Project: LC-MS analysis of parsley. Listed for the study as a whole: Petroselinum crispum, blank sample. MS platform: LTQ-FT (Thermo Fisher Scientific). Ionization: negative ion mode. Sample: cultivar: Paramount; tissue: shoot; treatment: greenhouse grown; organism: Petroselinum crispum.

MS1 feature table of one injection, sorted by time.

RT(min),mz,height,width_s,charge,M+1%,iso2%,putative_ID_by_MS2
36.99,843.333,2.5e5,11,1,32,15,
36.99,689.149,1.2e5,22,1,31,-,
37.03,705.261,3.2e5,27,1,29,7,
37.03,751.267,1.5e5,16,1,32,10,
37.07,977.291,3.4e6,18,1,48,14,
37.07,769.256,4.8e5,13,1,35,7,
37.07,371.099,2.0e5,19,1,17,-,
37.11,651.192,1.0e7,19,1,32,6,
37.11,325.093,2.4e6,22,-,-,-,
37.11,809.309,5.9e5,17,1,34,8,
37.11,483.209,3.9e5,29,1,18,2,
37.11,1303.396,1.1e5,15,1,87,26,
37.24,965.255,1.2e6,12,1,46,12,
37.24,811.278,2.6e5,10,1,36,9,
37.24,1291.360,1.8e5,10,1,62,25,
37.24,619.225,1.2e5,14,1,27,-,
37.27,787.303,1.5e5,20,1,37,11,
37.31,639.156,2.0e6,12,1,26,4,
37.31,485.178,2.1e5,14,1,21,-,
37.34,685.161,9.4e5,12,1,25,4,
37.34,1279.321,2.2e5,10,1,64,23,
37.47,373.151,2.0e5,9,1,17,-,
37.56,785.192,4.0e5,15,1,31,8,
37.64,593.150,6.4e6,15,1,28,4,
37.64,531.172,3.7e5,18,1,22,2,
37.64,1187.310,2.6e5,11,1,55,19,
37.64,1055.362,1.3e5,18,1,51,17,
37.64,1125.330,1.3e5,13,1,53,19,
37.68,1025.314,1.6e5,16,1,49,19,
37.68,603.193,1.3e5,16,1,26,4,
37.68,577.178,9.8e4,21,1,23,-,
37.68,963.335,9.4e4,16,1,43,14,
37.79,685.162,2.2e5,13,1,26,7,
37.79,431.156,1.7e5,20,1,18,-,
37.82,893.365,2.7e5,17,1,36,7,
37.89,507.208,9.0e5,29,1,21,2,
37.92,547.261,2.5e5,12,1,18,3,
37.96,461.203,5.4e5,27,1,17,-,
38.12,909.360,1.7e5,19,1,50,9,
38.16,565.250,1.0e6,17,1,23,3,
38.16,519.245,3.2e5,17,1,24,-,
38.16,967.402,2.6e5,15,1,50,-,
38.20,447.150,4.4e6,17,1,16,1,
38.20,849.301,2.0e6,15,1,33,8,
38.20,269.103,1.0e5,17,1,13,-,
38.23,401.145,5.0e6,17,1,14,1,C20H22FN4O2S-
38.27,757.256,3.1e5,17,1,31,7,
38.30,817.313,1.7e5,14,1,38,8,
38.34,1097.298,8.7e5,12,1,51,15,
38.34,756.254,2.4e5,12,-,-,-,
38.34,737.287,1.1e5,14,1,35,10,
38.34,911.377,1.1e5,17,1,42,10,
38.37,354.102,1.1e5,13,-,-,-,
38.40,695.145,2.1e6,12,1,27,5,
38.40,651.157,3.3e5,12,1,24,5,
38.40,829.219,2.0e5,11,1,42,10,
38.43,1159.373,1.6e5,10,1,54,21,
38.45,509.224,6.3e5,17,1,22,2,
38.45,463.219,2.9e5,17,1,23,-,
38.45,583.204,2.3e5,17,-,-,-,
38.45,727.245,1.8e5,19,1,35,7,
38.45,771.199,9.4e4,15,1,34,-,
38.48,1021.247,9.9e4,11,1,49,18,
38.51,563.234,8.1e5,14,1,23,-,
38.51,517.229,4.4e5,14,1,22,3,
38.56,843.328,5.1e5,12,1,38,7,
38.56,485.224,4.6e5,12,1,20,-,
38.56,789.318,3.3e5,18,1,34,12,
38.56,439.219,3.2e5,12,1,16,-,
38.59,765.318,4.9e5,12,1,34,7,
38.59,459.151,2.5e5,16,1,17,-,
38.63,785.250,1.1e5,15,1,37,9,
38.69,361.097,1.2e5,16,1,14,-,
38.72,325.093,9.5e5,28,1,11,-,
38.72,437.167,1.0e5,16,1,17,-,
38.76,651.193,6.7e5,23,1,27,5,
38.86,725.156,6.2e6,17,1,31,6,
38.86,1051.256,1.2e6,15,1,46,15,
38.86,681.167,5.6e5,17,1,30,4,
38.86,519.115,3.1e5,17,1,23,2,
38.86,1451.322,2.9e5,13,1,70,27,
38.86,759.272,1.4e5,15,1,34,6,
38.86,769.198,1.2e5,13,1,36,-,
38.90,863.298,1.9e5,17,1,40,10,
38.94,583.204,4.1e5,17,1,25,4,
38.97,765.318,1.8e5,13,1,32,8,
38.97,791.334,1.0e5,13,1,42,11,
39.04,485.224,3.5e5,14,1,18,2,
39.04,511.240,3.4e5,12,1,21,3,
39.04,433.208,3.2e5,14,1,17,-,
39.04,439.219,2.4e5,14,1,15,2,
39.04,651.157,1.0e5,16,1,31,-,
39.07,695.146,2.3e5,14,1,26,7,
39.13,431.193,1.1e5,21,1,18,-,
39.13,363.166,1.1e5,17,1,16,-,
39.16,591.287,1.5e5,13,1,20,4,
39.23,799.207,1.6e6,12,1,36,7,
39.23,509.224,3.4e5,14,1,19,2,C22H37O13-
39.33,547.167,1.9e5,22,1,24,-,
39.39,681.167,1.8e5,17,1,28,-,
39.43,327.109,4.3e5,19,1,11,2,
39.46,377.182,3.7e5,15,1,13,1,
39.46,659.292,1.5e5,15,1,31,7,
39.46,769.198,1.5e5,12,1,35,9,
39.46,655.224,9.4e4,15,1,28,8,
39.57,221.049,1.3e5,15,1,5,-,
39.64,917.202,2.2e5,13,1,38,8,
39.67,695.145,1.0e6,13,1,26,5,
39.67,651.157,3.9e5,13,1,25,5,
39.71,1081.340,2.4e5,10,1,49,18,
39.71,221.049,1.5e5,12,1,9,4,
39.75,607.243,1.7e5,14,1,25,5,
39.78,857.200,9.4e4,14,1,38,14,
39.81,431.192,1.1e6,14,1,17,1,
39.81,893.402,2.3e5,14,1,43,11,
39.81,629.245,2.2e5,14,1,26,5,
39.84,381.177,2.7e5,16,1,16,2,
39.84,427.182,2.6e5,16,1,17,-,
39.87,507.208,1.0e6,20,1,21,2,
39.91,461.203,2.6e5,16,1,19,2,
39.91,531.136,2.6e5,22,1,20,3,
39.91,969.418,9.8e4,14,1,39,16,
39.98,725.156,5.6e5,12,1,28,6,
39.98,681.167,1.6e5,14,1,28,6,
39.98,487.146,1.0e5,22,1,21,-,
40.11,523.203,1.4e5,35,1,20,-,
40.15,427.219,1.7e5,14,1,16,-,
40.18,695.219,1.8e5,15,1,30,8,
40.22,517.139,1.4e5,17,1,19,3,
40.22,635.313,1.1e5,13,1,25,-,
40.25,505.193,3.3e5,17,1,21,-,
40.33,503.177,3.0e5,17,1,21,2,
40.36,725.156,4.3e5,15,1,28,5,
40.36,433.208,2.4e5,15,1,18,-,
40.43,553.193,1.3e5,15,1,25,-,
40.47,509.224,1.1e6,14,1,21,2,
40.47,629.245,1.0e5,17,1,29,6,
40.51,463.219,5.0e5,14,1,16,1,
40.57,381.177,1.4e5,12,1,13,-,
40.57,427.182,1.2e5,12,1,14,-,
40.67,503.141,2.6e5,25,1,19,2,
40.71,497.224,1.3e5,17,1,20,-,
40.74,365.182,1.6e5,15,1,13,-,
40.74,569.209,1.2e5,19,1,22,5,
40.85,583.203,5.4e5,15,1,24,3,
40.88,549.183,3.1e5,15,1,21,2,
40.99,463.219,3.5e5,15,1,18,2,
41.02,781.145,1.0e6,15,1,31,7,
41.02,433.208,2.8e5,15,1,17,-,
41.02,693.167,1.0e5,15,1,31,-,
41.06,825.376,9.7e4,11,1,40,-,
41.10,361.151,3.9e5,14,1,13,-,
41.14,775.302,1.2e5,14,1,36,8,
41.18,369.156,1.4e5,18,1,16,-,
41.22,811.192,4.6e5,14,1,33,6,
41.40,811.156,5.8e5,15,1,31,7,
41.40,510.228,1.2e5,15,1,6,-,
41.55,411.094,1.8e5,23,1,16,-,
41.55,367.104,1.8e5,23,1,18,-,
41.58,547.240,1.7e5,14,1,22,4,
41.68,589.177,4.1e5,22,1,24,4,
41.68,827.261,1.6e5,12,1,39,5,
41.75,461.166,5.5e5,14,1,18,1,
41.75,415.161,4.9e5,14,1,16,-,
41.81,463.219,1.1e5,16,1,23,-,
41.88,507.208,1.3e6,14,1,21,2,
41.88,461.203,5.0e5,16,1,17,2,
41.88,969.418,1.1e5,12,1,42,29,
41.95,901.392,1.8e5,12,1,42,9,
41.98,439.182,4.7e5,14,1,16,1,
42.05,785.344,1.2e5,15,1,39,7,
42.08,523.219,1.2e5,14,1,24,-,
42.08,683.256,1.0e5,14,1,31,7,
42.12,391.161,4.3e5,16,1,13,1,
42.12,345.156,2.4e5,16,1,15,-,
42.16,717.261,1.6e5,14,1,28,6,
42.19,371.099,2.9e5,18,1,13,-,
42.19,511.240,1.1e5,16,1,20,-,
42.29,609.146,6.3e5,14,1,24,4,
42.36,517.156,1.2e6,22,1,19,2,
42.39,463.219,3.8e5,14,1,18,2,
42.42,509.224,5.9e5,14,1,20,2,
42.49,377.182,1.1e5,12,1,14,-,
42.55,789.319,2.3e5,21,1,38,7,
42.55,505.193,2.0e5,14,1,18,-,
42.55,523.204,1.9e5,12,1,21,-,
42.55,459.188,1.2e5,13,1,19,-,
42.55,657.276,1.0e5,8,1,28,-,
42.59,749.230,2.5e5,13,1,33,8,
42.59,849.304,2.0e5,13,1,38,7,
42.63,827.262,9.7e4,18,1,36,-,
42.66,923.282,1.3e6,13,1,41,11,
42.66,597.183,1.3e6,15,1,25,3,
42.66,785.287,1.2e6,13,1,35,4,
42.66,779.335,1.8e5,13,1,37,9,
42.73,743.276,2.1e6,18,1,35,7,
42.73,1069.379,1.0e5,16,1,48,19,
42.77,325.093,9.5e6,23,-,-,-,
42.77,915.279,2.9e5,14,1,40,12,
42.77,651.177,1.2e5,20,1,62,15,
42.77,589.178,1.0e5,18,1,24,-,
42.77,741.262,1.0e5,27,1,34,39,
42.81,651.192,1.5e7,18,1,32,7,
42.81,787.303,5.2e5,31,1,32,-,
42.81,769.220,1.8e5,18,1,32,6,
42.81,977.295,1.6e5,18,1,50,17,
42.85,797.288,2.0e5,16,1,33,-,
42.85,841.242,1.2e5,14,1,47,10,
42.89,933.231,3.0e5,14,1,44,12,
42.89,780.273,2.2e5,14,1,30,6,
42.89,799.305,1.4e5,16,1,43,10,
42.93,607.131,2.0e5,15,1,28,4,
42.96,737.194,3.5e5,26,1,30,7,
42.96,791.335,1.6e5,11,1,32,-,
43.00,829.349,9.1e5,12,1,37,8,
43.07,549.255,7.8e5,12,1,22,3,
43.07,915.350,2.7e5,12,1,35,12,
43.07,503.250,2.0e5,12,1,26,-,
43.07,593.209,1.4e5,20,1,23,4,
43.10,411.094,4.9e5,24,1,16,2,
43.10,371.135,1.4e5,12,1,18,-,
43.13,367.104,3.1e5,24,1,14,-,
43.13,823.194,2.1e5,16,1,34,10,
43.13,695.219,9.9e4,16,1,29,-,
43.13,533.264,9.5e4,14,1,21,-,
43.17,545.152,1.7e5,20,1,21,-,
43.27,877.334,2.0e5,14,1,45,11,
43.27,681.131,1.3e5,18,1,27,6,
43.30,511.240,6.0e5,14,1,20,2,
43.30,465.234,2.9e5,14,1,20,-,
43.33,461.203,4.3e5,28,1,19,2,
43.33,873.303,3.1e5,22,1,36,8,
43.33,1009.448,2.0e5,12,1,48,14,
43.33,725.193,1.8e5,22,1,29,9,
43.33,959.339,1.5e5,12,1,36,13,
43.33,1013.480,1.3e5,10,1,48,15,
43.37,547.239,9.1e5,14,1,23,2,
43.37,507.208,8.9e5,29,1,20,2,
43.47,579.136,2.0e5,13,1,26,-,
43.50,587.198,2.7e5,13,1,23,3,
43.53,609.146,2.0e5,13,1,28,5,
43.57,1051.388,9.7e4,13,1,57,19,
43.59,503.250,1.1e5,15,1,23,-,
43.63,565.192,1.5e6,15,1,26,3,
43.63,589.177,8.6e5,15,1,24,-,
43.63,549.256,4.5e5,13,1,23,3,
43.63,761.251,2.0e5,15,1,31,8,
43.63,1109.371,1.6e5,11,1,50,19,
43.63,591.193,1.6e5,23,1,25,3,
43.69,385.114,2.3e5,19,1,19,-,
43.69,732.215,1.2e5,12,1,32,7,
43.69,859.419,1.0e5,44,1,38,10,
43.72,641.303,3.4e5,14,1,29,5,
43.79,501.238,2.0e5,12,1,17,4,
43.79,397.208,1.0e5,10,1,19,-,
43.79,643.224,9.9e4,14,1,28,7,
43.82,567.209,1.1e5,17,1,26,-,
43.90,469.135,1.5e6,19,1,18,1,
43.90,939.277,2.4e5,17,1,41,13,
43.90,857.403,1.0e5,35,1,40,4,
43.90,397.208,1.0e5,9,1,18,-,
43.93,577.290,1.4e5,15,1,20,6,
44.01,609.146,1.3e5,17,1,30,5,C27H29O16-
44.04,637.141,9.9e4,15,1,29,-,
44.07,741.187,2.4e5,12,1,31,7,
44.07,695.182,2.2e5,12,1,25,5,
44.07,695.349,9.8e4,21,1,27,-,
44.21,473.167,1.5e5,13,1,17,-,
44.25,573.183,1.6e5,13,1,23,-,
44.32,547.239,7.0e5,15,1,23,3,
44.32,619.188,1.3e5,15,1,26,6,
44.36,857.345,1.3e5,13,1,40,8,
44.40,497.167,4.1e5,13,1,19,-,
44.43,565.193,1.6e5,13,1,23,3,
44.47,311.114,1.1e5,19,1,13,-,
44.54,465.271,2.8e5,13,1,18,-,
44.57,545.264,1.3e5,15,1,18,4,
44.61,579.136,4.1e5,13,1,24,3,
44.64,609.146,1.1e5,15,1,23,4,
44.68,621.316,1.4e5,13,1,27,6,
44.72,431.156,4.6e5,14,1,16,1,
44.75,347.117,1.9e5,20,1,13,3,
44.91,695.146,1.2e5,16,1,26,6,
44.94,441.234,1.4e5,16,1,21,-,
44.94,373.187,1.3e5,17,1,17,-,
44.98,675.177,9.7e5,17,1,26,5,
44.98,383.135,9.8e4,15,1,16,-,
45.05,785.192,7.8e5,14,1,37,7,
45.05,815.204,2.4e5,12,1,39,10,
45.09,509.224,1.2e5,18,1,24,-,
45.09,678.150,1.0e5,14,1,39,9,
45.12,603.157,1.2e5,16,1,23,5,
45.15,921.434,2.0e5,14,1,42,11,
45.18,549.255,2.0e6,13,1,23,3,
45.18,503.250,7.0e5,13,1,21,2,
45.18,463.182,1.8e5,15,1,19,-,
45.18,687.214,1.6e5,14,1,30,8,
45.18,967.439,1.3e5,11,1,49,13,
45.22,615.193,2.0e5,20,1,27,5,
45.25,811.193,4.0e5,32,1,34,8,
45.28,503.178,1.5e5,14,1,22,-,
45.28,457.172,1.0e5,12,1,20,-,
45.35,629.173,1.0e5,16,1,25,-,
45.38,431.099,2.1e5,13,1,21,-,
45.41,845.214,2.1e5,20,1,41,10,
45.41,487.182,1.8e5,15,1,23,3,
45.45,815.203,6.7e5,20,1,36,9,
45.45,779.233,2.8e5,13,1,35,7,
45.48,395.193,3.1e5,14,1,15,-,
45.48,565.156,2.5e5,14,1,24,-,
45.48,441.198,2.1e5,14,1,17,-,
45.54,693.130,9.9e5,12,1,25,4,
45.54,547.167,2.2e5,12,1,25,-,
45.54,649.141,1.5e5,14,1,28,-,
45.54,501.162,1.1e5,14,1,19,-,
45.62,465.271,1.1e5,13,1,19,-,
45.68,863.318,8.2e5,12,1,32,9,
45.68,387.166,7.5e5,15,1,15,-,
45.68,433.172,1.2e5,17,1,21,-,
45.68,431.156,1.1e5,17,-,-,-,
45.75,843.255,2.8e6,13,1,34,8,
45.75,411.094,1.5e6,19,-,-,-,
45.75,367.104,1.3e6,22,1,14,1,
45.75,695.147,1.8e5,17,1,29,5,
45.75,615.194,1.2e5,19,1,28,7,
45.75,705.189,1.2e5,19,1,35,-,
45.75,1255.361,1.1e5,15,1,66,21,
45.79,901.296,3.6e6,15,1,36,9,
45.79,823.193,3.1e6,15,1,35,9,
45.79,1313.402,1.9e5,15,1,68,24,
45.79,1107.248,1.3e5,13,1,49,21,
45.83,665.137,2.4e5,15,1,33,9,
45.83,1165.292,1.7e5,11,1,53,14,
45.83,1077.239,1.6e5,11,1,45,22,
45.83,1175.334,1.1e5,13,1,48,22,
45.83,1371.446,1.0e5,11,1,78,24,
45.86,469.135,1.1e7,18,1,20,1,
45.86,939.276,1.1e7,13,1,45,13,
45.86,881.234,9.5e6,15,1,41,11,
45.86,1135.281,2.4e5,11,1,43,19,
45.86,1351.381,2.1e5,13,1,61,27,
45.86,1293.341,1.8e5,11,1,67,21,
45.86,1409.425,1.1e5,11,1,68,32,
45.90,887.320,1.0e5,13,1,39,17,
45.94,1033.280,3.1e6,11,1,45,14,
45.94,1445.387,1.0e5,9,1,90,-,
45.97,975.240,1.6e6,13,1,41,11,
45.97,1080.287,1.3e5,11,2,124,-,
46.01,1362.361,1.3e5,9,2,146,-,
46.01,1051.265,1.0e5,11,2,92,-,
46.12,1127.284,1.9e6,30,-,-,-,
46.19,995.303,1.2e6,16,1,47,14,
46.19,1173.294,2.2e5,30,1,60,22,
46.19,863.320,1.0e5,14,1,44,12,
46.23,1409.362,3.4e5,28,2,157,-,
46.28,1127.788,6.1e5,30,2,182,-,
46.32,845.214,8.0e5,28,2,74,-,
46.32,509.225,1.6e5,14,1,21,-,
46.36,609.145,2.1e6,34,1,21,3,
46.36,1029.346,1.9e5,14,1,44,17,
46.36,465.198,1.6e5,14,1,20,-,
46.40,563.140,6.4e6,36,1,24,3,C26H27O14-
46.51,991.272,1.1e6,15,1,45,13,
46.58,383.135,3.8e5,17,1,18,-,
46.58,855.257,2.9e5,13,1,42,12,
46.64,1021.282,8.4e5,14,1,45,13,
46.64,1157.300,3.5e5,19,1,56,20,
46.64,1203.305,1.2e5,21,1,61,-,
46.76,639.156,1.3e6,17,1,24,4,
46.76,1233.310,1.1e6,12,1,54,20,
46.76,1187.309,5.0e5,14,1,59,22,
46.76,1041.251,1.5e5,14,1,56,17,
46.76,447.094,1.1e5,17,1,23,-,
46.84,1063.295,2.1e5,21,1,48,15,
46.84,543.172,2.1e5,15,1,25,4,
46.87,593.209,1.4e5,14,1,21,4,
46.90,469.135,3.5e5,17,1,21,2,
46.97,665.135,1.2e6,10,1,24,-,
46.97,621.146,4.3e5,10,1,23,-,
46.97,843.423,1.4e5,16,1,38,9,
46.97,811.194,1.3e5,12,1,35,9,
47.00,1259.294,3.3e5,14,1,53,25,
47.00,695.146,1.4e5,12,1,26,-,
47.07,489.198,1.7e5,15,1,21,-,
47.14,1187.308,1.3e6,22,1,59,20,
47.18,593.150,4.6e6,25,1,25,4,
47.18,1233.309,8.6e5,18,1,52,19,
47.18,1484.387,1.2e5,16,2,189,-,
47.36,613.214,1.4e5,15,1,26,6,
47.36,1073.373,1.0e5,11,1,50,17,
47.39,595.166,5.1e5,12,1,25,4,
47.39,479.214,3.1e5,10,1,18,-,
47.39,1085.372,1.1e5,12,1,54,21,
47.39,667.151,1.1e5,28,1,29,-,
47.42,609.146,1.1e5,50,-,-,-,
47.45,491.214,4.1e5,17,1,20,2,
47.45,563.141,2.8e5,61,1,27,5,
47.45,465.198,2.2e5,14,1,20,-,
47.45,419.193,1.9e5,13,1,18,-,
47.45,911.413,1.1e5,11,1,36,12,
